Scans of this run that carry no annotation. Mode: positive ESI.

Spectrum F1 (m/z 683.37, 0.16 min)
{322.1097, 168}
{331.0741, 166}
{335.1384, 524}
{336.1166, 180}
{351.1062, 261}
{353.0897, 183}
{395.1208, 531}
{409.1129, 946}
{410.1656, 166}
{419.1816, 338}
{501.1978, 151}
{557.2565, 345}
{577.2341, 450}
{591.2731, 154}
{597.3075, 1000}
{598.3107, 176}
{609.1887, 278}
{627.2141, 138}
{647.2144, 214}
{664.2626, 656}
{665.2745, 801}
{666.2328, 178}

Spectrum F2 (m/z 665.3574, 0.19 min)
{335.1964, 118}
{353.1263, 125}
{393.1919, 140}
{409.0637, 229}
{483.1212, 154}
{485.1915, 83}
{515.2451, 82}
{533.0242, 91}
{545.3215, 81}
{559.2147, 1000}
{560.2029, 265}
{571.1464, 133}
{605.1959, 91}
{607.2870, 116}
{609.2081, 177}
{620.3041, 143}
{621.2802, 129}
{628.1200, 78}
{646.2374, 421}
{647.2454, 432}
{648.2665, 145}
{655.5062, 84}

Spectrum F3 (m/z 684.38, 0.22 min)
{243.0329, 117}
{271.2227, 108}
{287.1812, 135}
{315.1782, 68}
{331.1512, 161}
{335.1031, 95}
{347.1485, 66}
{375.2567, 80}
{395.1453, 89}
{409.1279, 176}
{419.2243, 390}
{435.3150, 142}
{463.2787, 119}
{557.2792, 396}
{558.3848, 87}
{577.2900, 99}
{597.2933, 1000}
{598.3252, 261}
{611.3337, 95}
{639.3300, 111}
{665.3152, 272}
{666.2643, 193}

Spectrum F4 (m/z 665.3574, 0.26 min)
{335.0417, 153}
{351.1886, 77}
{353.1240, 124}
{393.1463, 146}
{395.2047, 79}
{409.1165, 268}
{483.3103, 133}
{485.1703, 104}
{515.2250, 79}
{545.1026, 122}
{559.2152, 1000}
{560.2315, 317}
{571.2360, 96}
{591.2825, 102}
{605.1957, 110}
{607.2637, 112}
{608.2678, 98}
{609.2236, 211}
{621.2519, 213}
{647.3115, 620}
{648.3138, 298}
{649.4299, 76}

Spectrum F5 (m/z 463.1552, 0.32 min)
{180.8609, 64}
{199.1278, 109}
{215.0317, 73}
{240.9928, 1000}
{243.0970, 29}
{245.0880, 996}
{282.0580, 42}
{337.2363, 631}
{343.1447, 30}
{376.2105, 46}
{377.1762, 127}
{391.2242, 28}
{403.0728, 52}
{405.1100, 27}
{417.1075, 51}
{418.1817, 26}
{419.1535, 48}
{427.1781, 38}
{431.2151, 46}
{444.2234, 107}
{445.1589, 231}
{446.1131, 58}

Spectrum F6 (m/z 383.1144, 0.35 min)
{233.0077, 386}
{251.1167, 98}
{270.1262, 178}
{281.2046, 147}
{297.1550, 445}
{299.1771, 636}
{300.2289, 154}
{308.3035, 223}
{309.1979, 203}
{323.0562, 220}
{324.1734, 135}
{325.1662, 158}
{327.1726, 98}
{335.2672, 113}
{337.2681, 394}
{339.1512, 315}
{350.3572, 202}
{352.7090, 135}
{355.1212, 202}
{365.1904, 807}
{366.2371, 1000}
{367.2036, 549}

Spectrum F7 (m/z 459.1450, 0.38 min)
{296.1247, 65}
{327.2206, 64}
{345.2346, 52}
{346.1537, 70}
{380.2303, 51}
{381.2598, 276}
{385.1142, 56}
{391.1357, 51}
{398.4530, 277}
{399.2996, 1000}
{400.2744, 125}
{402.1898, 76}
{412.0542, 110}
{413.1797, 107}
{414.1842, 98}
{415.1466, 91}
{417.2560, 108}
{427.2175, 52}
{440.1955, 519}
{441.1448, 517}
{442.2120, 68}
{449.4466, 51}

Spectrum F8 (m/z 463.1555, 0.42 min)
{199.0275, 156}
{215.1022, 103}
{241.0968, 617}
{243.0346, 51}
{245.0580, 560}
{282.0447, 74}
{337.1321, 1000}
{350.1280, 43}
{365.1075, 49}
{376.2188, 44}
{377.2019, 242}
{391.2670, 55}
{403.0730, 61}
{416.3044, 49}
{417.2784, 63}
{418.2653, 52}
{419.2250, 71}
{427.1992, 92}
{431.2564, 54}
{444.2050, 190}
{445.1977, 329}
{446.1910, 91}

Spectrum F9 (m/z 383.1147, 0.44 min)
{232.9928, 367}
{239.1721, 123}
{297.1742, 430}
{299.1571, 664}
{300.1803, 178}
{302.1289, 140}
{308.2088, 151}
{309.1095, 125}
{323.1000, 166}
{324.1646, 131}
{335.0769, 180}
{336.3335, 249}
{337.1790, 256}
{339.2415, 267}
{350.1669, 328}
{352.8598, 211}
{355.2646, 184}
{364.4050, 421}
{365.1461, 725}
{366.2067, 1000}
{367.3214, 431}
{373.8959, 148}

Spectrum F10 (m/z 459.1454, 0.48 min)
{296.0779, 114}
{339.2149, 108}
{345.1557, 123}
{346.2292, 126}
{369.1884, 112}
{381.3494, 248}
{386.2139, 96}
{398.4630, 313}
{399.2770, 1000}
{400.3151, 138}
{401.4595, 100}
{412.1184, 148}
{413.1227, 215}
{414.1678, 179}
{415.1510, 153}
{417.1991, 232}
{423.1472, 139}
{427.2767, 135}
{440.2196, 854}
{441.1388, 902}
{442.1294, 137}
{449.4264, 112}

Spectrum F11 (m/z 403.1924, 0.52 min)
{127.9823, 235}
{133.0085, 153}
{234.0613, 156}
{270.1925, 182}
{271.1822, 68}
{283.1699, 126}
{289.1133, 71}
{331.1999, 65}
{343.0508, 120}
{345.2300, 61}
{357.1646, 121}
{359.1322, 72}
{367.1136, 113}
{373.0540, 68}
{374.9536, 135}
{384.1980, 1000}
{385.1716, 757}
{386.1945, 102}
{387.0082, 103}
{388.1129, 87}
{392.8170, 61}
{393.8942, 72}

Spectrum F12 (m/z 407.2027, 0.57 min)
{210.1879, 193}
{228.2355, 232}
{247.9995, 144}
{266.0668, 375}
{267.1989, 177}
{287.2093, 211}
{293.2504, 167}
{294.0588, 395}
{308.2623, 215}
{333.1316, 243}
{346.8910, 581}
{349.1666, 1000}
{360.3847, 128}
{361.1224, 155}
{362.1822, 183}
{363.1923, 358}
{371.0027, 141}
{374.1986, 125}
{375.2971, 224}
{388.2107, 794}
{389.1279, 991}
{390.1187, 131}

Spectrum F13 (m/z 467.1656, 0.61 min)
{245.1088, 1000}
{287.1449, 11}
{376.2197, 24}
{377.2613, 105}
{378.1664, 11}
{398.1618, 19}
{435.2418, 27}
{448.2025, 30}
{449.2240, 134}
{450.3181, 13}

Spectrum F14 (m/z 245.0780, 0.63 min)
{85.9731, 729}
{132.0419, 120}
{144.0595, 35}
{146.0267, 44}
{160.1940, 52}
{171.1498, 297}
{175.0178, 44}
{183.0108, 29}
{184.1467, 81}
{185.0553, 178}
{185.9669, 118}
{198.8836, 56}
{199.9725, 56}
{200.8678, 168}
{212.0666, 45}
{217.0551, 1000}
{226.1936, 727}
{227.0562, 188}
{236.1411, 291}

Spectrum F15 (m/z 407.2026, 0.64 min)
{210.0689, 217}
{228.2770, 258}
{248.2377, 165}
{266.1985, 250}
{267.2892, 146}
{287.1348, 289}
{293.1921, 189}
{294.0704, 441}
{333.1428, 177}
{345.1747, 115}
{347.1252, 446}
{348.4053, 107}
{349.2840, 704}
{361.1974, 152}
{362.2101, 106}
{363.2227, 358}
{371.1134, 108}
{374.3686, 168}
{375.3086, 191}
{379.2377, 174}
{388.4021, 1000}
{389.1758, 750}

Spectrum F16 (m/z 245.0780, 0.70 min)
{84.8886, 170}
{86.0126, 771}
{115.1151, 42}
{128.1510, 37}
{129.1441, 60}
{131.1689, 42}
{146.1183, 51}
{155.1823, 70}
{170.9949, 66}
{183.0905, 151}
{198.9757, 477}
{208.8874, 223}
{213.1460, 373}
{215.9843, 144}
{217.1051, 1000}
{226.1935, 905}
{227.1386, 373}
{228.2417, 40}

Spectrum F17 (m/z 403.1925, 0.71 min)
{128.0079, 200}
{132.9324, 173}
{145.0351, 43}
{180.9953, 48}
{234.1433, 168}
{270.2181, 249}
{271.1347, 43}
{283.3103, 373}
{288.0617, 75}
{289.2285, 79}
{343.2094, 78}
{345.2455, 62}
{346.3885, 47}
{357.1732, 158}
{359.1141, 71}
{367.1770, 69}
{374.9769, 136}
{384.2169, 1000}
{385.1720, 676}
{386.2755, 132}
{386.9599, 96}
{388.0808, 102}

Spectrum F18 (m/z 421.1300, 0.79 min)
{146.8726, 129}
{202.9187, 56}
{221.0043, 58}
{259.1502, 22}
{293.1238, 57}
{294.1219, 87}
{308.1458, 46}
{321.0940, 1000}
{322.1439, 21}
{346.3798, 20}
{347.1771, 67}
{374.2933, 27}
{375.1417, 30}
{376.2299, 42}
{377.1689, 29}
{384.1360, 59}
{385.2035, 21}
{388.1521, 20}
{389.2639, 20}
{402.1513, 121}
{403.1344, 113}
{404.1693, 27}

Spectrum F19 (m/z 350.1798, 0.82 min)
{140.1406, 298}
{186.8578, 137}
{188.1322, 108}
{194.1704, 139}
{207.1605, 185}
{210.1269, 783}
{227.1223, 212}
{229.9829, 528}
{236.1857, 266}
{252.0894, 109}
{275.1347, 151}
{276.1678, 280}
{288.2286, 161}
{293.2014, 409}
{303.2444, 237}
{304.1490, 221}
{305.0792, 245}
{306.1913, 138}
{314.2341, 152}
{322.1728, 113}
{331.2921, 844}
{332.1366, 1000}

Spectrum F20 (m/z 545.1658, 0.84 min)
{196.1129, 170}
{376.2269, 451}
{397.2021, 95}
{398.1759, 59}
{425.1796, 127}
{431.1375, 60}
{455.0469, 64}
{470.1904, 59}
{471.4546, 101}
{484.3898, 78}
{485.2366, 192}
{498.2776, 58}
{500.2175, 115}
{501.1982, 92}
{502.2988, 61}
{503.3677, 248}
{508.3657, 132}
{512.3212, 60}
{514.5969, 111}
{526.2765, 1000}
{527.2255, 407}
{528.3339, 80}

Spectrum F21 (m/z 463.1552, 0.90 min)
{155.0399, 35}
{199.1178, 176}
{215.0192, 132}
{241.0042, 92}
{243.0962, 53}
{244.9903, 65}
{282.0797, 46}
{337.1526, 1000}
{338.1738, 153}
{376.2638, 33}
{377.2011, 225}
{378.1469, 58}
{390.1932, 33}
{391.2438, 33}
{403.1460, 52}
{417.2054, 47}
{419.1576, 89}
{427.1552, 42}
{431.2199, 37}
{445.1395, 219}
{446.1821, 165}
{447.2578, 41}

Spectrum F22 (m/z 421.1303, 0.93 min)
{146.8537, 138}
{202.9471, 67}
{221.0944, 59}
{259.0171, 25}
{293.1248, 69}
{294.1007, 93}
{308.1104, 49}
{321.1001, 1000}
{322.0662, 20}
{347.1744, 70}
{348.1914, 19}
{374.1807, 29}
{375.0863, 37}
{376.1775, 31}
{377.1452, 26}
{384.1548, 55}
{385.2564, 20}
{389.2235, 21}
{402.1759, 129}
{403.1389, 105}
{404.2102, 25}
{411.3683, 20}

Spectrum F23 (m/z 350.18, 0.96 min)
{140.1221, 202}
{188.0744, 100}
{207.0454, 154}
{210.1528, 325}
{227.0032, 133}
{230.1221, 363}
{236.0734, 252}
{257.1816, 71}
{260.0938, 74}
{276.2787, 233}
{287.9581, 132}
{290.1382, 76}
{293.1803, 218}
{303.2194, 197}
{304.1392, 153}
{305.1593, 262}
{306.0726, 219}
{312.9905, 86}
{314.0804, 175}
{322.1784, 112}
{331.1554, 548}
{332.1275, 1000}

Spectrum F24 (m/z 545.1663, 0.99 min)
{196.0588, 101}
{214.2216, 106}
{376.2702, 217}
{397.2205, 54}
{398.2962, 56}
{414.0828, 60}
{415.1915, 48}
{425.3364, 56}
{431.1810, 62}
{470.5234, 91}
{471.3703, 52}
{484.2729, 74}
{485.1405, 162}
{498.3806, 53}
{499.2134, 48}
{500.2308, 120}
{501.2249, 51}
{503.4241, 249}
{508.2552, 131}
{526.3375, 1000}
{527.3617, 296}
{528.3793, 53}

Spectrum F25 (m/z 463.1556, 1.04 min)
{199.0402, 167}
{215.0426, 104}
{240.9753, 47}
{243.1217, 48}
{245.1192, 44}
{282.1674, 37}
{337.1295, 1000}
{338.1557, 174}
{350.2032, 40}
{376.2219, 36}
{377.1912, 177}
{378.1556, 70}
{403.0714, 50}
{407.1822, 32}
{417.1409, 43}
{419.2372, 72}
{420.1938, 32}
{427.2107, 34}
{431.2336, 47}
{445.1841, 205}
{446.1721, 158}
{447.1639, 59}

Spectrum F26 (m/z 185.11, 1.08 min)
{58.0038, 55}
{71.9088, 30}
{85.8725, 50}
{94.0486, 103}
{112.0094, 431}
{122.9252, 629}
{139.1058, 136}
{148.0473, 34}
{149.1352, 75}
{157.0102, 203}
{167.1019, 583}
{168.0546, 1000}

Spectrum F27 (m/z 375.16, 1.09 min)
{188.9879, 144}
{236.2004, 175}
{249.1338, 495}
{274.1404, 177}
{275.1340, 166}
{290.0862, 214}
{291.1476, 306}
{300.0799, 232}
{314.2801, 297}
{315.1420, 267}
{317.2300, 180}
{318.1966, 702}
{319.1513, 193}
{329.0818, 161}
{331.1520, 288}
{347.0139, 152}
{356.3928, 464}
{357.1375, 1000}
{358.2885, 317}
{359.2157, 691}
{360.2287, 173}
{365.6834, 226}

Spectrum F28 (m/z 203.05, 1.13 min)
{85.9644, 141}
{88.9508, 28}
{112.8691, 136}
{116.0546, 94}
{116.9486, 12}
{126.9413, 14}
{132.0647, 154}
{134.9446, 18}
{140.1189, 58}
{143.0119, 352}
{157.1226, 374}
{159.1179, 39}
{161.1844, 105}
{164.0177, 25}
{171.1003, 18}
{174.8609, 19}
{182.8617, 15}
{185.1140, 1000}

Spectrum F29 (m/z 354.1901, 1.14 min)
{173.9736, 200}
{176.8829, 124}
{214.0801, 113}
{240.1619, 109}
{241.1252, 139}
{254.1336, 115}
{272.3100, 218}
{279.0598, 128}
{280.0410, 271}
{281.0190, 135}
{282.1823, 148}
{283.1215, 351}
{285.8388, 155}
{293.2073, 112}
{308.0757, 242}
{309.1894, 136}
{310.1207, 186}
{321.2148, 124}
{326.1690, 109}
{335.3138, 986}
{336.1412, 1000}
{337.0792, 130}

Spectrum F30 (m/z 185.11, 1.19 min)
{58.0624, 52}
{69.9128, 25}
{71.9868, 36}
{87.0118, 35}
{109.1418, 80}
{110.9055, 55}
{112.0162, 392}
{122.9636, 432}
{137.0820, 48}
{140.1648, 67}
{140.9625, 69}
{142.8527, 20}
{149.1616, 32}
{155.0982, 136}
{156.9827, 199}
{166.8675, 105}
{168.0619, 1000}

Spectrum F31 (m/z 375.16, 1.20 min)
{189.1467, 196}
{210.1306, 167}
{236.1949, 333}
{249.1416, 616}
{275.1330, 192}
{290.0647, 266}
{291.2314, 374}
{300.1861, 238}
{301.1769, 191}
{314.2271, 321}
{315.1364, 225}
{318.2261, 829}
{319.2615, 189}
{329.2621, 270}
{331.2604, 270}
{339.1940, 159}
{343.0651, 204}
{356.3957, 435}
{357.1326, 1000}
{358.1748, 279}
{359.3021, 639}
{366.0827, 180}

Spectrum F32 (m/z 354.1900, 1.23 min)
{123.0960, 129}
{174.0399, 234}
{214.1856, 113}
{240.9832, 127}
{242.2541, 198}
{263.2724, 135}
{272.3354, 242}
{279.0687, 187}
{280.1071, 255}
{281.3371, 141}
{282.1161, 175}
{283.1333, 389}
{286.1210, 116}
{307.2422, 252}
{308.1198, 201}
{309.1306, 134}
{310.1335, 268}
{322.1409, 132}
{326.0789, 120}
{335.3313, 927}
{336.1249, 1000}
{337.1108, 177}

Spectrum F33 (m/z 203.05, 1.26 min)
{101.9084, 27}
{106.9238, 97}
{115.9548, 37}
{116.9699, 71}
{121.0074, 102}
{132.0816, 171}
{134.9878, 28}
{143.0204, 240}
{147.1037, 103}
{148.9110, 57}
{157.1018, 215}
{158.9361, 101}
{160.9376, 189}
{171.1597, 45}
{172.9277, 69}
{174.9467, 117}
{183.8812, 25}
{184.9940, 1000}
{186.0590, 62}

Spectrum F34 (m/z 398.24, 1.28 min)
{181.9654, 53}
{210.0901, 78}
{245.0875, 47}
{258.1118, 53}
{266.7409, 128}
{301.2302, 50}
{308.2980, 46}
{313.2405, 215}
{315.1046, 1000}
{315.8997, 47}
{324.1102, 54}
{325.2223, 56}
{335.1816, 52}
{352.2833, 86}
{362.3591, 53}
{365.0808, 74}
{366.2090, 65}
{370.1047, 48}
{380.2820, 292}
{381.4443, 99}
{382.2088, 673}
{383.2813, 859}

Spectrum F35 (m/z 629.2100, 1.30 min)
{261.1382, 73}
{409.1110, 134}
{467.1882, 80}
{507.1947, 120}
{508.1410, 57}
{509.1213, 68}
{515.4411, 69}
{523.1809, 80}
{557.3086, 55}
{568.0873, 74}
{569.0862, 115}
{570.2896, 112}
{582.2128, 85}
{584.2481, 129}
{585.2893, 63}
{591.7760, 54}
{592.5655, 88}
{600.1154, 65}
{610.4412, 1000}
{611.4139, 260}
{612.2120, 62}
{619.3649, 94}

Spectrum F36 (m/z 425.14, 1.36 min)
{149.0002, 54}
{262.0739, 55}
{294.1084, 54}
{335.0284, 54}
{341.2564, 82}
{350.2206, 70}
{351.1725, 149}
{357.1644, 77}
{364.4305, 75}
{365.1018, 615}
{367.1681, 74}
{378.1562, 151}
{379.1176, 100}
{380.2044, 76}
{381.1772, 88}
{389.1243, 61}
{392.2552, 96}
{393.2262, 182}
{406.1844, 511}
{407.2180, 1000}
{408.2710, 75}
{415.4344, 54}

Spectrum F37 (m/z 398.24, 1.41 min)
{210.1609, 116}
{211.2241, 38}
{230.2937, 28}
{258.2277, 33}
{267.2276, 36}
{268.2178, 36}
{282.1608, 46}
{284.3557, 34}
{309.1130, 28}
{313.1637, 96}
{315.1681, 714}
{330.2139, 42}
{331.3735, 65}
{352.3032, 76}
{354.2038, 40}
{365.6771, 80}
{366.3659, 42}
{369.3108, 52}
{380.1649, 327}
{381.4712, 66}
{382.2348, 642}
{383.3056, 1000}

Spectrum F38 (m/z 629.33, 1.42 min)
{261.0566, 95}
{409.0504, 168}
{467.1995, 79}
{507.2725, 172}
{508.2716, 86}
{509.1862, 103}
{513.2554, 74}
{515.2906, 61}
{568.2889, 61}
{569.1222, 153}
{570.3599, 107}
{582.2188, 75}
{583.3407, 63}
{584.2437, 147}
{585.2031, 73}
{592.6849, 131}
{593.5264, 58}
{596.4189, 92}
{610.5223, 1000}
{611.3878, 335}
{612.2764, 155}
{619.6901, 103}

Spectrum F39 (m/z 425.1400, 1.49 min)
{148.8831, 59}
{262.1019, 50}
{311.1058, 55}
{312.1140, 64}
{341.2402, 91}
{343.2018, 49}
{350.1832, 84}
{351.1777, 168}
{357.0459, 69}
{364.3472, 81}
{365.1153, 646}
{367.0683, 75}
{378.1773, 140}
{379.1364, 101}
{380.1496, 83}
{381.1514, 67}
{389.1323, 65}
{392.2309, 97}
{393.2474, 183}
{406.1781, 515}
{407.2105, 1000}
{408.3515, 85}

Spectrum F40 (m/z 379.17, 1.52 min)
{209.2676, 97}
{210.0373, 152}
{211.0339, 159}
{217.0382, 68}
{223.0271, 38}
{277.1235, 52}
{292.3410, 41}
{293.1669, 142}
{294.1483, 479}
{295.1563, 897}
{302.0573, 115}
{303.1333, 352}
{304.1443, 1000}
{305.2159, 59}
{333.1193, 80}
{334.9706, 48}
{346.3631, 48}
{347.1959, 251}
{358.0125, 37}
{360.1769, 561}
{361.1376, 507}
{362.1811, 47}

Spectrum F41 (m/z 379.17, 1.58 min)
{209.2018, 66}
{210.0485, 153}
{211.0859, 162}
{217.0108, 57}
{276.2275, 39}
{277.1877, 78}
{293.1311, 114}
{294.1328, 525}
{295.1404, 964}
{296.1844, 34}
{302.1738, 120}
{303.1746, 434}
{304.1707, 1000}
{305.1508, 38}
{333.2186, 41}
{335.1224, 36}
{346.0389, 49}
{347.1681, 243}
{351.1931, 35}
{358.2500, 32}
{360.1443, 663}
{361.1811, 386}

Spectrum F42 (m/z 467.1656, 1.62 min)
{244.9897, 366}
{279.1511, 32}
{305.0331, 84}
{317.0111, 32}
{347.0466, 51}
{355.2000, 73}
{377.2447, 36}
{378.2227, 106}
{393.2237, 57}
{394.1653, 87}
{395.1926, 33}
{399.1715, 35}
{407.1253, 52}
{408.1243, 38}
{421.1461, 73}
{422.0674, 40}
{423.2494, 67}
{435.2771, 195}
{436.2096, 52}
{449.2235, 1000}
{450.2013, 442}
{451.3191, 46}

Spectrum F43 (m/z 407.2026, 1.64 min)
{226.1655, 208}
{267.1288, 101}
{268.1889, 236}
{279.0549, 193}
{293.1078, 108}
{294.0992, 445}
{295.1594, 179}
{308.2552, 180}
{333.2531, 279}
{334.2475, 655}
{347.9846, 185}
{349.1472, 319}
{350.3238, 239}
{361.3092, 214}
{362.2348, 152}
{363.2435, 192}
{375.2523, 401}
{376.2408, 127}
{389.2293, 610}
{390.1491, 1000}
{391.1617, 127}
{399.0785, 105}

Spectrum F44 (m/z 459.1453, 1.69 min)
{328.1211, 129}
{346.1204, 185}
{359.1101, 132}
{382.4560, 157}
{383.2441, 188}
{385.1389, 161}
{386.1618, 291}
{399.2193, 296}
{400.2458, 685}
{401.2784, 142}
{403.2942, 138}
{413.2272, 242}
{414.1375, 625}
{415.1339, 198}
{416.1961, 213}
{417.2365, 210}
{423.1676, 174}
{427.2490, 192}
{441.1479, 1000}
{442.1503, 961}
{443.2242, 135}
{450.4460, 182}

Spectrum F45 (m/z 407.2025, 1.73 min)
{226.1292, 189}
{267.2037, 121}
{268.2612, 181}
{279.0831, 167}
{294.1635, 217}
{295.1705, 129}
{308.3296, 198}
{333.1289, 211}
{334.2141, 544}
{347.3878, 124}
{348.0991, 168}
{349.1423, 156}
{350.2026, 223}
{361.2883, 157}
{362.1276, 171}
{364.1393, 180}
{375.2310, 348}
{376.3544, 159}
{380.0271, 137}
{389.2328, 456}
{390.1213, 1000}
{398.8202, 124}

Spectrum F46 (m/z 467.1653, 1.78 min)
{245.0548, 280}
{305.0269, 93}
{336.1020, 45}
{347.0284, 63}
{354.3123, 34}
{355.1022, 90}
{377.3072, 58}
{378.1964, 92}
{393.1839, 71}
{394.1382, 89}
{399.1838, 38}
{407.1740, 68}
{408.0877, 40}
{421.1553, 72}
{422.2044, 39}
{423.2280, 69}
{431.1944, 41}
{435.2515, 193}
{437.1262, 36}
{449.2023, 1000}
{450.2042, 463}
{451.1920, 69}

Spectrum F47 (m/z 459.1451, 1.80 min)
{245.1727, 155}
{273.0987, 129}
{329.1421, 124}
{346.0887, 162}
{347.1450, 145}
{360.2627, 144}
{382.2751, 128}
{383.2455, 173}
{385.1864, 134}
{386.1738, 267}
{399.1746, 286}
{400.2492, 722}
{413.1573, 213}
{414.1304, 533}
{415.2009, 267}
{416.2174, 163}
{417.2522, 241}
{427.1737, 162}
{441.1690, 1000}
{442.1597, 805}
{443.2205, 141}
{450.3985, 178}

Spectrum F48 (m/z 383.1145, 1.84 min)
{253.0757, 115}
{271.0898, 200}
{286.1829, 110}
{298.2030, 373}
{299.2565, 194}
{300.1972, 555}
{301.0718, 111}
{312.1807, 136}
{314.3020, 167}
{323.9930, 97}
{325.2845, 138}
{339.1594, 119}
{340.1599, 171}
{354.3548, 126}
{355.4248, 143}
{356.1502, 263}
{357.0529, 200}
{365.3666, 296}
{366.1886, 749}
{367.1919, 1000}
{368.1458, 302}
{369.0479, 145}

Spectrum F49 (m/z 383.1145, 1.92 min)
{269.8875, 133}
{282.2293, 195}
{295.1693, 142}
{296.7271, 139}
{298.2307, 394}
{299.1102, 188}
{300.1275, 534}
{310.0410, 179}
{314.1237, 137}
{323.9803, 148}
{325.2254, 101}
{338.2437, 322}
{340.2005, 266}
{341.0477, 134}
{342.1973, 124}
{354.0374, 219}
{356.2523, 148}
{365.3183, 363}
{366.1544, 821}
{367.2001, 1000}
{368.2500, 409}
{369.1143, 150}

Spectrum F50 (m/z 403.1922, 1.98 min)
{140.0940, 171}
{249.0455, 117}
{264.1458, 428}
{271.1823, 160}
{284.3292, 247}
{287.0788, 181}
{329.2527, 112}
{331.2604, 181}
{343.2720, 104}
{344.1556, 130}
{345.1882, 112}
{347.2172, 101}
{358.1790, 144}
{360.1054, 178}
{371.3019, 126}
{375.1363, 104}
{376.0380, 148}
{385.3856, 632}
{386.2761, 1000}
{387.2267, 151}
{388.1278, 151}
{394.9257, 116}

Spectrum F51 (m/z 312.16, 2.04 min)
{123.1106, 91}
{176.0832, 91}
{181.1474, 88}
{210.0994, 109}
{212.0678, 89}
{229.2577, 96}
{238.0899, 147}
{241.1741, 95}
{244.1967, 107}
{250.8176, 149}
{252.0389, 180}
{255.1605, 126}
{265.1508, 115}
{266.0653, 369}
{268.1251, 314}
{279.1938, 183}
{280.2506, 162}
{282.1602, 86}
{284.0317, 244}
{293.2332, 335}
{294.1125, 1000}
{295.1064, 243}

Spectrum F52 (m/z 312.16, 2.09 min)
{123.0487, 96}
{176.0753, 127}
{178.0479, 111}
{197.0766, 112}
{215.1134, 93}
{221.2223, 174}
{229.1341, 134}
{237.1621, 110}
{238.1122, 325}
{252.0837, 107}
{253.0697, 103}
{254.1633, 190}
{266.1055, 430}
{268.1385, 333}
{269.1585, 167}
{279.1376, 214}
{280.2525, 610}
{282.1174, 201}
{283.0102, 100}
{284.0564, 207}
{294.1325, 1000}
{295.0302, 240}

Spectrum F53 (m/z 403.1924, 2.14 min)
{135.9374, 179}
{140.0616, 166}
{264.1944, 399}
{270.2563, 90}
{273.1634, 86}
{284.2359, 213}
{330.2245, 94}
{331.1341, 85}
{343.4239, 96}
{344.1982, 108}
{357.1385, 85}
{358.1777, 207}
{359.1190, 104}
{360.1269, 148}
{371.2638, 97}
{375.2494, 107}
{376.2428, 123}
{385.1917, 261}
{386.2059, 1000}
{387.2682, 143}
{387.9778, 118}
{389.0835, 89}

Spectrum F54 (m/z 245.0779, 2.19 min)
{84.1178, 76}
{86.0016, 232}
{120.0177, 79}
{122.0494, 81}
{128.9613, 262}
{133.0210, 108}
{147.1193, 174}
{157.0937, 54}
{161.1261, 63}
{171.0772, 58}
{175.1532, 50}
{184.9744, 164}
{186.1156, 161}
{187.0948, 137}
{197.1853, 53}
{200.0067, 169}
{204.0663, 69}
{216.9588, 170}
{218.0557, 242}
{227.1637, 994}
{228.0939, 1000}
{229.1191, 697}

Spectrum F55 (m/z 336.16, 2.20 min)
{126.0974, 91}
{180.0877, 110}
{194.1055, 295}
{204.0407, 138}
{206.0708, 234}
{208.0728, 139}
{220.1226, 87}
{224.1504, 138}
{236.0595, 188}
{237.0595, 125}
{254.1856, 161}
{262.1099, 309}
{265.1135, 90}
{279.9940, 87}
{289.3270, 180}
{290.2101, 200}
{292.0870, 154}
{304.0812, 126}
{308.1899, 144}
{317.3408, 441}
{318.1860, 1000}
{319.0912, 233}

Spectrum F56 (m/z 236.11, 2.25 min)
{110.0230, 76}
{116.0478, 98}
{122.0356, 72}
{123.0970, 102}
{123.9711, 95}
{136.1016, 60}
{149.1240, 97}
{166.9081, 62}
{173.2222, 63}
{174.0142, 102}
{178.1853, 127}
{179.2201, 114}
{180.1010, 145}
{190.0339, 881}
{192.1251, 239}
{204.1537, 212}
{207.9928, 477}
{217.9975, 1000}
{221.1543, 77}
{222.0173, 81}
{226.1026, 61}
{232.2217, 81}

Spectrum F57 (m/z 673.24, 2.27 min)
{347.1247, 308}
{348.1025, 299}
{375.2661, 217}
{419.2223, 372}
{492.2263, 123}
{507.0822, 126}
{509.1585, 455}
{510.1317, 1000}
{511.1235, 408}
{541.1636, 115}
{552.1262, 149}
{559.2230, 118}
{612.1145, 180}
{613.1218, 193}
{626.2361, 122}
{628.2988, 242}
{629.2963, 162}
{636.3081, 138}
{654.2598, 950}
{655.2153, 794}
{656.1215, 125}
{663.0566, 148}

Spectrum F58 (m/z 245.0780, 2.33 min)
{85.8990, 80}
{120.0146, 99}
{120.9309, 52}
{123.0575, 58}
{129.0491, 353}
{129.9600, 54}
{132.9007, 104}
{137.1364, 64}
{147.0105, 216}
{157.0471, 69}
{185.0332, 179}
{186.1571, 185}
{187.0835, 121}
{198.8189, 134}
{199.9050, 99}
{210.0782, 74}
{214.1740, 67}
{217.0268, 494}
{218.0011, 165}
{227.1513, 1000}
{228.0788, 597}
{229.1598, 377}

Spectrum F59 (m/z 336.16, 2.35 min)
{180.1519, 88}
{194.0684, 305}
{203.9420, 97}
{206.0236, 93}
{208.1760, 126}
{220.1886, 94}
{223.0769, 116}
{224.1370, 143}
{235.1821, 87}
{236.0436, 193}
{254.3052, 116}
{262.0641, 196}
{276.0817, 151}
{289.1483, 163}
{290.0883, 223}
{292.0553, 136}
{304.1314, 118}
{306.0714, 93}
{308.1687, 95}
{317.3018, 516}
{318.1579, 1000}
{318.9062, 195}

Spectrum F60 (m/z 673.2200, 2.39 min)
{347.0295, 265}
{348.0599, 231}
{375.1540, 265}
{419.2177, 567}
{507.2190, 115}
{509.0130, 397}
{510.1356, 1000}
{511.2300, 252}
{552.1762, 130}
{612.1779, 184}
{613.0901, 189}
{614.3031, 106}
{626.2614, 137}
{628.2749, 258}
{629.3207, 173}
{636.2936, 185}
{637.2548, 186}
{641.4045, 134}
{642.3783, 120}
{654.3108, 959}
{655.2720, 570}
{663.1763, 153}

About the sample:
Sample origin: Aspergillus flavus + Ralstonia solanacearum
Mass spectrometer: LTQ FT
Extract: butanol
Strain: GMI1000
Treatment: co-culture side-by-side
Project: Peanut Pathogen Interactions
